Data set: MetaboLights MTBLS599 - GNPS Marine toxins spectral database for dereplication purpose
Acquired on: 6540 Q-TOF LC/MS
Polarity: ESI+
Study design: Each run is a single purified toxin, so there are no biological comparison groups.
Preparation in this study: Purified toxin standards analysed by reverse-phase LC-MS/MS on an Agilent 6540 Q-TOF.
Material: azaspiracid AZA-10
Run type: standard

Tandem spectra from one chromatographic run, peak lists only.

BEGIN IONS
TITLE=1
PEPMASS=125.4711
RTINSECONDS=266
62.9229 100
64.9209 51
67.0473 33
70.0585 30
73.0210 36
77.0309 40
79.0468 40
81.0619 29
87.0356 32
89.0511 93
END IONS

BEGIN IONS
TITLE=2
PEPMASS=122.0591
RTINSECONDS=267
62.9287 100
64.9262 41
67.0538 32
70.0650 32
73.0277 26
77.0381 43
81.0688 22
87.0435 23
89.0592 87
91.0531 27
END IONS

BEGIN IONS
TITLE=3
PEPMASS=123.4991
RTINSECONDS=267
62.9283 100
64.9265 36
67.0538 24
69.0695 19
70.0646 29
73.0277 25
77.0385 37
87.0436 28
89.0592 75
91.0533 26
END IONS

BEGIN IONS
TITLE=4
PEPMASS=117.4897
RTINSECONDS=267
62.9286 100
64.9264 40
67.0535 27
70.0649 27
73.0282 23
77.0382 41
81.0696 27
87.0433 34
89.0589 63
91.0536 31
END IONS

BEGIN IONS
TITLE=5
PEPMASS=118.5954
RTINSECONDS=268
62.9284 100
64.9265 39
67.0536 32
71.0480 27
73.0280 26
77.0383 38
79.0534 26
81.0692 30
89.0591 80
91.0533 26
END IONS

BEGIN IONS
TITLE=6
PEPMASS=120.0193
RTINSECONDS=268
62.9283 100
64.9265 44
67.0536 29
70.0648 27
73.0283 23
77.0379 34
81.0694 22
87.0433 25
89.0593 63
91.0529 26
END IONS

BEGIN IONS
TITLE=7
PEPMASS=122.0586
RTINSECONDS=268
62.9285 100
64.9265 43
67.0536 27
71.0488 25
73.0282 29
77.0376 32
81.0690 28
87.0435 35
89.0593 70
91.0537 30
END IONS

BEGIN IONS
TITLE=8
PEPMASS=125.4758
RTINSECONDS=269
62.9284 100
64.9268 45
67.0533 40
69.0692 25
70.0646 33
77.0381 35
81.0693 26
87.0432 35
89.0591 95
91.0531 38
END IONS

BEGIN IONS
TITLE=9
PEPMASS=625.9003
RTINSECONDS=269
62.9286 100
64.9264 45
67.0537 28
70.0644 33
77.0377 39
79.0536 22
81.0695 28
87.0433 25
89.0592 68
91.0539 27
END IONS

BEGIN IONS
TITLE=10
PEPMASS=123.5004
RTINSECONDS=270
62.9285 100
64.9269 52
67.0534 40
70.0650 37
73.0281 32
77.0378 29
79.0537 30
81.0691 28
87.0431 31
89.0591 82
END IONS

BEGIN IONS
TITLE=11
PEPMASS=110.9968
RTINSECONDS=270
62.9286 100
64.9266 35
67.0539 39
69.0689 27
70.0649 30
77.0379 41
79.0534 32
87.0436 32
89.0590 85
91.0534 27
END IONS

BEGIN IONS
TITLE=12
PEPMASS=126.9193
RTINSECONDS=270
62.9285 100
64.9264 50
67.0534 26
69.0695 25
70.0643 30
73.0281 23
77.0379 30
81.0694 31
87.0434 31
89.0590 89
END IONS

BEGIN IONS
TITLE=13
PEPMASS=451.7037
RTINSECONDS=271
62.9285 100
64.9267 48
67.0538 33
69.0694 30
70.0649 32
73.0276 28
77.0383 49
89.0589 84
91.0531 31
133.0854 38
END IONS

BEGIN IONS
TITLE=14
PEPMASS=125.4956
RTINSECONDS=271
62.9284 100
64.9266 33
67.0537 25
70.0649 28
73.0271 25
77.0381 34
79.0538 30
87.0438 25
89.0593 69
91.0537 30
END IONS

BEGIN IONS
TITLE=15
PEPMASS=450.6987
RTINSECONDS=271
62.9284 100
64.9266 38
67.0539 30
70.0644 26
77.0381 34
79.0537 26
81.0693 26
87.0428 35
89.0590 82
91.0538 34
END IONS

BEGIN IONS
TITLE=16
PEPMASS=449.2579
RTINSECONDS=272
62.9284 100
64.9265 45
67.0533 24
69.0697 26
70.0643 32
73.0282 24
77.0378 27
89.0588 79
91.0535 25
133.0847 22
END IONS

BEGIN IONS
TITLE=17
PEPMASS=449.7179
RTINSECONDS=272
62.9230 100
64.9209 43
67.0474 31
70.0588 31
77.0316 41
79.0464 25
81.0623 25
87.0357 26
89.0511 77
91.0455 26
END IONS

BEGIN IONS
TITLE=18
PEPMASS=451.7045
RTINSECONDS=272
62.9283 100
64.9262 46
67.0534 35
69.0695 29
70.0645 38
77.0382 49
81.0699 33
87.0436 41
89.0594 76
91.0541 31
END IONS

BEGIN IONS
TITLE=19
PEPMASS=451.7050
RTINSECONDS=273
62.9285 100
64.9265 43
67.0533 31
70.0651 42
77.0380 39
79.0535 30
81.0687 32
87.0437 32
89.0588 83
91.0537 34
END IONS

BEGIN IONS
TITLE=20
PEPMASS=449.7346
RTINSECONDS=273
62.9226 100
64.9206 40
67.0475 32
70.0585 37
71.0420 26
77.0303 33
81.0617 26
87.0353 41
89.0509 81
91.0450 27
END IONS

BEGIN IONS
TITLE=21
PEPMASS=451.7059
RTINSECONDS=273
62.9283 100
64.9266 45
67.0535 42
69.0691 27
70.0648 38
77.0381 27
87.0435 31
89.0593 80
91.0536 29
133.0852 25
END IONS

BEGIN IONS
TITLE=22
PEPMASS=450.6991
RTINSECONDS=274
62.9283 100
64.9265 40
67.0538 47
70.0642 28
77.0380 49
79.0542 29
81.0691 26
87.0432 36
89.0589 75
91.0537 27
END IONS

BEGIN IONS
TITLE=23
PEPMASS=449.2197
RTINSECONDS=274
62.9225 100
64.9206 43
67.0475 45
70.0582 39
73.0218 26
77.0308 42
79.0465 34
81.0618 32
87.0354 32
89.0511 86
END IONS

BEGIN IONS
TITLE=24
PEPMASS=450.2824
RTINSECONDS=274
62.9283 100
64.9268 39
67.0535 41
70.0648 28
77.0379 40
81.0688 34
87.0436 25
89.0592 73
91.0537 28
95.0851 27
END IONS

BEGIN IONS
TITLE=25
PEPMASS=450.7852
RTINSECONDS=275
62.9285 100
64.9266 46
67.0536 43
69.0695 29
70.0650 33
73.0276 29
77.0375 36
87.0434 35
89.0593 79
91.0538 33
END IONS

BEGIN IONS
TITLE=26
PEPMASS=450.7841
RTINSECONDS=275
62.9285 100
64.9265 43
67.0534 34
70.0650 35
77.0376 37
81.0693 30
87.0432 26
89.0594 70
91.0528 25
93.0688 24
END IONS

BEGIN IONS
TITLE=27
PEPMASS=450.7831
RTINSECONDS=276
62.9285 100
64.9267 38
67.0537 33
70.0643 26
73.0281 26
77.0381 34
81.0695 27
87.0437 26
89.0590 73
91.0539 27
END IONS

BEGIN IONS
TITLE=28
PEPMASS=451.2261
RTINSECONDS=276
62.9222 100
64.9200 49
67.0471 43
70.0577 34
77.0304 38
79.0457 30
81.0616 30
87.0354 32
89.0507 87
133.0733 29
END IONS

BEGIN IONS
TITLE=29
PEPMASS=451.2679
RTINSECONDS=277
62.9285 100
64.9266 45
67.0539 38
70.0643 34
77.0382 31
79.0537 28
81.0692 26
87.0433 32
89.0591 77
95.0848 24
END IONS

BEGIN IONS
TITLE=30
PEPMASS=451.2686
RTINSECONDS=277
62.9284 100
64.9264 47
67.0535 30
70.0647 33
77.0381 41
79.0541 26
81.0695 26
87.0431 31
89.0589 84
133.0856 27
END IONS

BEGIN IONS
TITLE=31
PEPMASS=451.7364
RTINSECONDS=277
62.9240 100
64.9215 38
67.0487 39
70.0598 31
77.0321 32
79.0473 28
81.0628 33
87.0379 33
89.0524 72
91.0468 36
END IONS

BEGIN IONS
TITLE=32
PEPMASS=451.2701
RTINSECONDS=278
62.9284 100
64.9266 39
67.0537 28
69.0689 29
70.0643 34
77.0383 35
79.0530 28
81.0693 38
89.0594 83
91.0541 31
END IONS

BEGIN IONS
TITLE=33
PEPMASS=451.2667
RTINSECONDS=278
62.9286 100
64.9268 41
67.0536 36
69.0698 25
70.0646 43
77.0381 38
81.0687 27
87.0436 25
89.0589 73
93.0695 25
END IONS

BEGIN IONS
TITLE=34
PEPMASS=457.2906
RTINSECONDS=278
62.9286 96
64.9266 48
67.0538 41
69.0701 32
70.0645 43
77.0381 58
79.0539 42
81.0690 38
89.0594 100
91.0532 35
END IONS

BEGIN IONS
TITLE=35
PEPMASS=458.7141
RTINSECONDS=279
62.9284 75
64.9267 51
67.0536 32
70.0646 41
73.0277 30
77.0382 38
79.0537 30
81.0694 34
87.0438 30
89.0590 100
END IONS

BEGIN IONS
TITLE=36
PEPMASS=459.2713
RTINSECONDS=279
62.9285 100
64.9265 35
67.0539 33
70.0648 37
73.0283 29
77.0381 32
81.0694 35
87.0436 36
89.0589 99
133.0853 28
END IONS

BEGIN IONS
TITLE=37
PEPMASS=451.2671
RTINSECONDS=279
62.9284 100
64.9265 40
67.0535 34
69.0698 27
70.0647 42
71.0854 28
77.0379 29
79.0538 26
81.0687 30
89.0591 75
END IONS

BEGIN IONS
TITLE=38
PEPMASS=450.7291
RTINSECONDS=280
62.9230 100
64.9210 42
67.0478 38
70.0588 51
77.0314 33
79.0471 31
81.0620 28
87.0363 30
89.0516 81
91.0455 27
END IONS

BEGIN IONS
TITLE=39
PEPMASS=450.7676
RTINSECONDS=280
62.9285 93
64.9272 42
67.0538 30
69.0695 31
70.0647 43
71.0492 32
81.0689 38
87.0437 30
89.0594 100
91.0533 33
END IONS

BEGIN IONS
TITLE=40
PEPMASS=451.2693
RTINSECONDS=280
62.9286 100
64.9266 39
67.0542 39
69.0691 33
70.0641 45
77.0383 39
79.0536 31
87.0435 38
89.0592 89
91.0536 32
END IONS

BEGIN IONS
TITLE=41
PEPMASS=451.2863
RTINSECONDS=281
62.9284 100
64.9266 35
67.0534 35
69.0693 32
70.0644 35
77.0378 32
81.0692 31
87.0431 42
89.0591 97
91.0537 34
END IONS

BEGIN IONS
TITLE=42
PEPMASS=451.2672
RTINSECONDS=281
62.9285 100
64.9267 40
67.0538 30
70.0651 33
77.0383 34
79.0536 29
89.0596 74
91.0539 28
95.0851 23
133.0854 27
END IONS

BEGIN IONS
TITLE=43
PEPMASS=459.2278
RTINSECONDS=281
62.9230 100
64.9208 40
67.0479 28
69.0635 30
70.0583 35
77.0312 35
81.0617 33
87.0357 37
89.0513 92
95.0759 27
END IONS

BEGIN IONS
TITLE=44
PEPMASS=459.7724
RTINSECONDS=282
62.9284 100
64.9268 46
67.0537 45
70.0647 37
73.0277 23
77.0382 32
81.0691 36
87.0435 25
89.0595 90
91.0527 28
END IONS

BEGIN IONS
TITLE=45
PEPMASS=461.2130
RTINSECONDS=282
62.9285 100
64.9267 46
67.0535 33
70.0644 32
73.0275 29
77.0382 37
81.0691 34
87.0434 32
89.0594 92
168.1369 30
END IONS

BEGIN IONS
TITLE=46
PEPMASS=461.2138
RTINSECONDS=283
62.9285 100
64.9266 34
67.0538 39
69.0695 31
70.0645 35
77.0377 33
81.0689 26
87.0437 26
89.0589 66
91.0535 34
END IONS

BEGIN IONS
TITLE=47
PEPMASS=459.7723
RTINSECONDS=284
62.9284 100
64.9268 48
67.0535 40
70.0651 42
77.0379 36
81.0694 32
87.0435 37
89.0589 75
91.0534 34
168.1367 43
END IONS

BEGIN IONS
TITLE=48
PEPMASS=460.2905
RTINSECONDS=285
62.9285 55
67.0539 25
70.0642 25
81.0327 29
89.0591 66
168.1374 71
193.0851 23
362.2679 59
446.2884 100
447.2926 33
END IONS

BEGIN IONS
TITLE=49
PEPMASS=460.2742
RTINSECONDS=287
62.9286 58
64.9263 26
70.0648 28
81.0330 29
89.0589 38
168.1373 77
183.1005 28
362.2677 60
446.2886 100
447.2923 40
END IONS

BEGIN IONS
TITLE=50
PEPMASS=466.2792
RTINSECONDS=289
62.9286 90
64.9268 37
67.0536 34
70.0647 100
73.0277 28
77.0382 30
88.0743 46
89.0593 74
91.0536 28
133.0851 30
END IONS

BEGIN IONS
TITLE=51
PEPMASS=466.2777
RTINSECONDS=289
62.9284 91
64.9266 35
67.0535 33
70.0646 100
73.0283 33
77.0375 29
79.0536 30
88.0752 47
89.0591 52
91.0536 29
END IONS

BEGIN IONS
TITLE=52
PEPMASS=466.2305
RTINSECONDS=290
62.9224 100
64.9200 45
67.0473 38
70.0579 95
71.0785 29
73.0208 53
77.0303 45
87.0352 29
88.0666 54
89.0504 83
END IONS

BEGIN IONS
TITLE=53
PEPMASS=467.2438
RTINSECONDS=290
62.9284 79
64.9271 28
67.0536 26
70.0646 100
73.0275 38
77.0380 30
79.0540 28
87.0428 24
88.0752 37
89.0592 59
END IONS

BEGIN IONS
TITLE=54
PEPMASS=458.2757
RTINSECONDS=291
62.9286 100
64.9268 35
67.0540 38
70.0645 86
73.0279 40
77.0380 36
79.0536 32
81.0689 33
88.0751 48
89.0590 70
END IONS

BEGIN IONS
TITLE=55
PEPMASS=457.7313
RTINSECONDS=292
62.9225 100
64.9202 40
67.0470 52
70.0578 86
73.0207 42
77.0306 40
79.0465 32
81.0616 37
88.0663 45
89.0506 91
END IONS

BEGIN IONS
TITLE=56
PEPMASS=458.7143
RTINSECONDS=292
62.9283 100
64.9262 49
67.0535 45
70.0646 59
73.0278 28
77.0380 38
87.0435 35
89.0592 97
91.0538 27
95.0843 26
END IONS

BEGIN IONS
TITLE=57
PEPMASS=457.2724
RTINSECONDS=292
62.9283 100
64.9269 45
67.0535 41
70.0646 49
73.0279 33
77.0382 48
81.0687 30
87.0433 28
89.0590 90
91.0540 39
END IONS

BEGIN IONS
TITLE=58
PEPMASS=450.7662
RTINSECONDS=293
62.9283 100
64.9266 42
67.0537 36
70.0643 51
73.0277 36
77.0380 41
87.0429 40
89.0591 80
91.0542 39
95.0849 27
END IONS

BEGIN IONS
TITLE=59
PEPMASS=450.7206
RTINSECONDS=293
62.9222 100
64.9202 42
67.0474 35
69.0630 26
70.0578 57
73.0202 48
77.0305 50
81.0611 28
87.0347 36
89.0505 75
END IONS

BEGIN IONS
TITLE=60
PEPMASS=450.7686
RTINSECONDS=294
62.9285 100
64.9265 43
67.0535 38
69.0693 32
70.0646 37
73.0278 40
77.0377 39
87.0431 29
89.0590 76
91.0532 40
END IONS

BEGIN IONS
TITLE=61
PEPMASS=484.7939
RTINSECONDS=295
62.9285 100
64.9264 39
67.0541 31
70.0647 51
73.0277 33
77.0383 49
79.0536 30
81.0691 30
89.0589 73
91.0535 75
END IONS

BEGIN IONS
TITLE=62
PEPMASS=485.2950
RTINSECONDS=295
62.9284 100
64.9268 39
67.0538 39
70.0646 52
77.0380 61
79.0533 30
89.0584 74
91.0535 77
95.0849 35
133.0856 28
END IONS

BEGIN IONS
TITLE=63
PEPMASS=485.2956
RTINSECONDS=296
62.9283 95
64.9268 47
67.0539 50
70.0647 68
77.0381 63
79.0539 35
81.0689 31
87.0436 33
89.0593 84
91.0537 100
END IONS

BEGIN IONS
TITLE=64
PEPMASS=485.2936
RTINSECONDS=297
62.9285 68
64.9264 29
67.0538 31
70.0646 81
77.0379 44
79.0536 36
81.0697 26
88.0748 35
89.0592 60
91.0534 100
END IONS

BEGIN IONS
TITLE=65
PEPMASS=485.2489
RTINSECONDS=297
62.9222 79
64.9208 32
67.0471 34
70.0579 100
71.0782 22
77.0309 49
81.0620 31
88.0665 47
89.0505 71
91.0449 91
END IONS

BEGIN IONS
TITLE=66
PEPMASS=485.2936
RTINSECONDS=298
62.9285 75
64.9264 27
67.0536 26
69.0694 24
70.0646 100
77.0380 44
79.0532 21
88.0749 37
89.0593 70
91.0539 86
END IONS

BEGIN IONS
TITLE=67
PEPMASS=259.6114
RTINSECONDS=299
62.9284 56
64.9266 19
67.0535 26
69.0695 18
70.0648 100
77.0383 42
87.0430 18
88.0754 36
89.0593 49
91.0538 51
END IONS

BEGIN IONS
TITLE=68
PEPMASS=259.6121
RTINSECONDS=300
62.9284 66
64.9262 32
67.0534 32
70.0646 100
77.0379 54
79.0540 28
88.0749 40
89.0590 55
91.0535 51
135.0431 27
END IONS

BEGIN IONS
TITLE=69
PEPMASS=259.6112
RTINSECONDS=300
62.9284 73
64.9267 25
67.0531 22
70.0647 100
73.0280 24
77.0383 54
81.0692 21
88.0753 32
89.0589 62
91.0537 47
END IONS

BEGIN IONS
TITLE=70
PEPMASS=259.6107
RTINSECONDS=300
62.9285 90
64.9264 32
67.0540 36
69.0694 29
70.0646 100
77.0381 54
79.0539 28
88.0747 37
89.0591 76
91.0538 41
END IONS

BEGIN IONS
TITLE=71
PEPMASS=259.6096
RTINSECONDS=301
62.9285 91
64.9265 44
67.0536 35
70.0648 100
77.0381 68
79.0536 27
87.0434 26
88.0754 42
89.0594 83
91.0538 45
END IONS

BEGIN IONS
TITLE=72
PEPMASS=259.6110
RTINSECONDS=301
62.9286 100
64.9268 48
67.0534 45
70.0647 83
73.0278 31
77.0380 56
79.0532 35
88.0752 40
89.0592 90
91.0532 53
END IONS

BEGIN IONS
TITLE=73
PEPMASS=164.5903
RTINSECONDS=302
62.9286 100
64.9266 32
70.0647 60
77.0378 62
79.0539 30
81.0695 29
88.0749 40
89.0592 70
91.0539 39
95.0850 31
END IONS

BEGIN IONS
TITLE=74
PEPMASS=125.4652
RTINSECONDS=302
62.9225 100
64.9204 54
67.0471 35
70.0577 63
77.0306 49
79.0464 32
81.0615 31
87.0349 38
89.0505 91
91.0447 47
END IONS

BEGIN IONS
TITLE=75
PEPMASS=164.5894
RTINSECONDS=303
62.9284 100
64.9270 35
67.0532 36
69.0693 32
70.0644 60
73.0279 29
77.0379 54
81.0684 34
89.0593 82
91.0537 54
END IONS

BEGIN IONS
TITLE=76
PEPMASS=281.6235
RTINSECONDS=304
62.9285 100
64.9265 40
67.0533 41
69.0696 34
70.0651 62
77.0376 72
81.0694 27
89.0591 79
91.0537 29
95.0842 27
END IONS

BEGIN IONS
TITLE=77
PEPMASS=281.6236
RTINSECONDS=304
62.9285 100
64.9265 38
67.0539 35
69.0691 31
70.0647 49
77.0380 53
79.0536 28
81.0694 29
89.0591 90
91.0536 36
END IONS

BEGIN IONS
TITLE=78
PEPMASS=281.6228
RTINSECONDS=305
62.9286 100
64.9266 46
67.0535 45
69.0692 40
70.0646 64
77.0383 67
79.0536 35
81.0693 34
89.0589 99
91.0537 45
END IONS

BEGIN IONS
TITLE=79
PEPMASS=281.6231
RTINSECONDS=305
62.9285 99
64.9264 36
67.0537 49
70.0648 54
71.0855 39
77.0375 54
81.0693 43
89.0591 100
91.0533 53
95.0848 36
END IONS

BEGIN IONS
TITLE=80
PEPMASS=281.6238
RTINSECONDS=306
62.9286 100
64.9264 40
67.0536 57
69.0691 40
70.0647 50
77.0381 63
79.0535 45
81.0693 37
89.0593 98
91.0536 48
END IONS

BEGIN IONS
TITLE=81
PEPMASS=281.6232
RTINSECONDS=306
62.9285 87
67.0538 43
69.0696 37
70.0651 49
77.0382 50
79.0538 37
81.0694 35
89.0591 100
91.0536 33
93.0689 33
END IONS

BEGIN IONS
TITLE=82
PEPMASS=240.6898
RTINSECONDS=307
62.9284 100
64.9268 41
67.0536 48
69.0697 35
70.0646 52
71.0854 45
77.0379 59
81.0686 34
89.0591 98
91.0532 44
END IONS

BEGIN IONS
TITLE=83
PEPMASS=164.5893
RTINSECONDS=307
62.9284 98
64.9262 39
67.0534 51
69.0695 34
70.0648 55
71.0852 43
77.0380 71
81.0690 41
89.0589 100
91.0534 50
END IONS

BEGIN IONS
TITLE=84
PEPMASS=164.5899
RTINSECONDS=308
62.9284 81
64.9266 31
67.0538 34
70.0648 42
71.0855 37
77.0381 49
79.0538 30
87.0432 32
89.0592 100
91.0537 29
END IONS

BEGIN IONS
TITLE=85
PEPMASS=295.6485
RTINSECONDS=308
62.9283 91
64.9265 40
67.0535 50
70.0648 53
71.0849 32
73.0282 33
77.0380 74
87.0435 31
89.0590 100
91.0539 39
END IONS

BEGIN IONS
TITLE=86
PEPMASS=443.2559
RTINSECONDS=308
62.9284 80
64.9266 40
67.0537 43
69.0694 29
70.0648 46
77.0378 54
79.0545 32
81.0692 29
89.0595 100
91.0532 35
END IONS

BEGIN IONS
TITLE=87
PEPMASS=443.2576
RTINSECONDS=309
62.9284 89
64.9268 41
67.0537 42
69.0692 35
70.0649 43
77.0383 57
79.0533 32
81.0694 30
89.0589 100
91.0535 50
END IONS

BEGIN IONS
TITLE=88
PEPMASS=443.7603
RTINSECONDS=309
62.9285 93
64.9267 42
67.0532 51
70.0650 60
71.0850 31
73.0283 31
77.0379 48
79.0534 34
89.0591 100
91.0536 40
END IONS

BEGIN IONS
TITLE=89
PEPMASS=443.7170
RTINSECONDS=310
62.9226 86
64.9203 52
67.0472 43
69.0629 34
70.0581 45
77.0307 45
79.0462 33
81.0609 34
89.0508 100
91.0452 33
END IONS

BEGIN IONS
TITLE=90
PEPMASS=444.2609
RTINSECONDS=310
62.9286 99
64.9266 33
67.0537 40
69.0693 38
70.0652 51
71.0851 33
73.0281 34
77.0383 53
89.0591 100
91.0535 40
END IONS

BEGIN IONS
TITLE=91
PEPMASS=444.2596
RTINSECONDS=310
62.9285 91
64.9261 36
67.0538 50
69.0695 43
70.0649 51
77.0383 56
79.0536 33
81.0693 39
89.0594 100
91.0535 33
END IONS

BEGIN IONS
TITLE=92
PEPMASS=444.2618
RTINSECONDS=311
62.9284 93
64.9266 36
67.0536 45
69.0698 29
70.0650 43
71.0850 34
77.0381 42
79.0532 33
87.0431 29
89.0595 100
END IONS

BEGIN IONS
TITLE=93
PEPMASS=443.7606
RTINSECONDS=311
62.9287 75
64.9270 41
67.0536 34
69.0687 34
70.0647 41
73.0279 27
77.0380 41
81.0687 29
89.0591 100
91.0534 31
END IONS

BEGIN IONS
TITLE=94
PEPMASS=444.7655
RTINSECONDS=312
62.9285 86
64.9264 33
67.0538 39
70.0644 45
71.0847 27
77.0384 45
79.0538 29
81.0690 28
89.0589 100
91.0538 35
END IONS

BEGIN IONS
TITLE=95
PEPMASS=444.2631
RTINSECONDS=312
62.9286 85
67.0538 41
69.0695 38
70.0646 29
77.0382 45
79.0534 27
81.0690 36
87.0438 31
89.0590 100
91.0538 35
END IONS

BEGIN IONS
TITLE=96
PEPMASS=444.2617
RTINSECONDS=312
62.9288 93
64.9264 39
67.0537 47
70.0650 40
71.0846 40
77.0380 59
79.0535 34
89.0593 100
91.0533 53
95.0849 37
END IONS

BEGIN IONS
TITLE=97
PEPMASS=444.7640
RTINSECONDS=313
62.9284 84
67.0535 52
69.0699 35
70.0645 40
77.0382 47
79.0538 39
81.0691 39
87.0434 35
89.0591 100
91.0534 37
END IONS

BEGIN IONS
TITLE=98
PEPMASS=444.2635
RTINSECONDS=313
62.9284 76
64.9263 30
67.0539 47
69.0694 32
70.0648 37
71.0850 31
77.0382 38
87.0436 32
89.0593 100
91.0536 40
END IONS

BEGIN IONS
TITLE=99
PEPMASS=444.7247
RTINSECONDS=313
60.0379 29
62.9225 71
64.9203 26
67.0474 39
70.0581 41
71.0787 28
77.0308 30
79.0464 26
81.0616 26
89.0508 100
END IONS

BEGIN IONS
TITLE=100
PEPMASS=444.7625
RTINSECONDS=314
60.0440 41
62.9286 81
64.9266 34
67.0535 44
70.0650 44
71.0852 37
77.0380 42
81.0690 33
87.0436 37
89.0591 100
END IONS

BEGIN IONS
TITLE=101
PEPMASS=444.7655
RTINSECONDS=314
60.0446 37
62.9284 68
67.0542 37
69.0698 37
70.0649 37
71.0853 36
77.0377 41
81.0693 31
89.0589 100
91.0540 35
END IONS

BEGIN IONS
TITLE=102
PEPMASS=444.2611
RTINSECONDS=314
60.0443 46
62.9287 81
64.9266 37
67.0540 43
69.0693 30
70.0644 37
71.0849 35
77.0382 37
81.0692 29
89.0593 100
END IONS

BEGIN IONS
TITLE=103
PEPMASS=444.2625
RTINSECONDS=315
60.0438 36
62.9285 80
64.9265 29
67.0539 38
70.0649 46
71.0850 31
73.0282 27
77.0377 45
81.0693 30
89.0592 100
END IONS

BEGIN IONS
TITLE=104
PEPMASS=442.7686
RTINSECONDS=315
60.0441 43
62.9283 70
64.9268 30
67.0538 32
69.0698 39
70.0651 36
77.0382 46
79.0536 27
89.0589 100
91.0537 28
END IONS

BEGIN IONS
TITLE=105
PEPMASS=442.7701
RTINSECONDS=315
60.0438 42
62.9286 72
64.9261 29
67.0537 39
69.0693 28
70.0646 34
71.0850 29
77.0382 32
81.0692 28
89.0594 100
END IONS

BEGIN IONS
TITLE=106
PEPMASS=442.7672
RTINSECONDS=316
60.0443 50
62.9284 73
64.9265 42
67.0540 32
70.0645 41
71.0847 44
77.0379 36
81.0692 38
89.0590 100
91.0538 43
END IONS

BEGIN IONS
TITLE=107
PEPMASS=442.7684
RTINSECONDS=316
60.0437 46
62.9284 73
64.9266 29
67.0538 31
69.0690 29
70.0649 39
71.0850 33
77.0383 43
81.0693 31
89.0594 100
END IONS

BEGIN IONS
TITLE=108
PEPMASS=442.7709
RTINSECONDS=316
60.0436 38
62.9285 73
64.9265 27
67.0538 28
69.0694 36
70.0650 36
77.0381 31
87.0430 27
89.0592 100
91.0538 36
END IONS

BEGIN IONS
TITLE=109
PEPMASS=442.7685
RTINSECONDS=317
60.0438 41
62.9283 57
64.9264 25
67.0535 31
70.0647 30
71.0854 28
77.0381 33
87.0435 28
89.0589 100
91.0537 28
END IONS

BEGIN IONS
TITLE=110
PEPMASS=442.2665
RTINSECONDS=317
60.0442 40
62.9286 82
64.9267 34
67.0543 31
69.0693 31
70.0647 41
71.0851 29
77.0384 42
89.0589 100
91.0532 37
END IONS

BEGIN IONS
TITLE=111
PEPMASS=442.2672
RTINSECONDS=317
62.9285 80
64.9264 45
67.0538 39
69.0691 36
70.0648 46
71.0852 37
77.0380 44
89.0592 100
91.0536 40
133.0855 31
END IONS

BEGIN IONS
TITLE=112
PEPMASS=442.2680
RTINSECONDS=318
62.9285 96
64.9267 33
65.0380 30
67.0537 42
69.0696 30
70.0650 46
77.0377 57
87.0433 33
89.0589 100
91.0535 37
END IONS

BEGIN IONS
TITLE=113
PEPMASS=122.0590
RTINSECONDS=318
62.9284 73
64.9264 35
67.0540 44
70.0645 37
71.0850 36
77.0381 45
79.0535 34
81.0689 34
89.0588 100
91.0533 36
END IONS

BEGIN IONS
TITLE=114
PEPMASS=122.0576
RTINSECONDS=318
62.9286 75
64.9266 42
65.0381 34
67.0537 49
70.0647 34
71.0851 32
77.0379 50
87.0437 30
89.0595 100
91.0533 36
END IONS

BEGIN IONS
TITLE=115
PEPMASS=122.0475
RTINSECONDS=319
62.9227 90
65.0325 34
67.0476 47
69.0632 46
70.0582 42
71.0786 35
77.0309 41
81.0616 38
89.0511 100
91.0456 50
END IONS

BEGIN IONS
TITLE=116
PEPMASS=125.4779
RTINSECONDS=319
62.9281 71
64.9267 32
65.0382 35
67.0539 42
70.0649 35
71.0850 27
77.0381 45
89.0593 100
91.0534 42
95.0849 28
END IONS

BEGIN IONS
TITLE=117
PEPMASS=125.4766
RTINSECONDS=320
62.9285 70
64.9270 40
65.0379 34
67.0541 41
69.0696 39
70.0645 39
77.0380 42
81.0689 32
89.0588 100
91.0535 34
END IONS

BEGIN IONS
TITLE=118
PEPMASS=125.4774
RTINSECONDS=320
62.9285 69
65.0381 39
67.0536 42
69.0694 30
70.0650 32
71.0847 27
77.0382 34
81.0691 31
89.0594 100
91.0539 37
END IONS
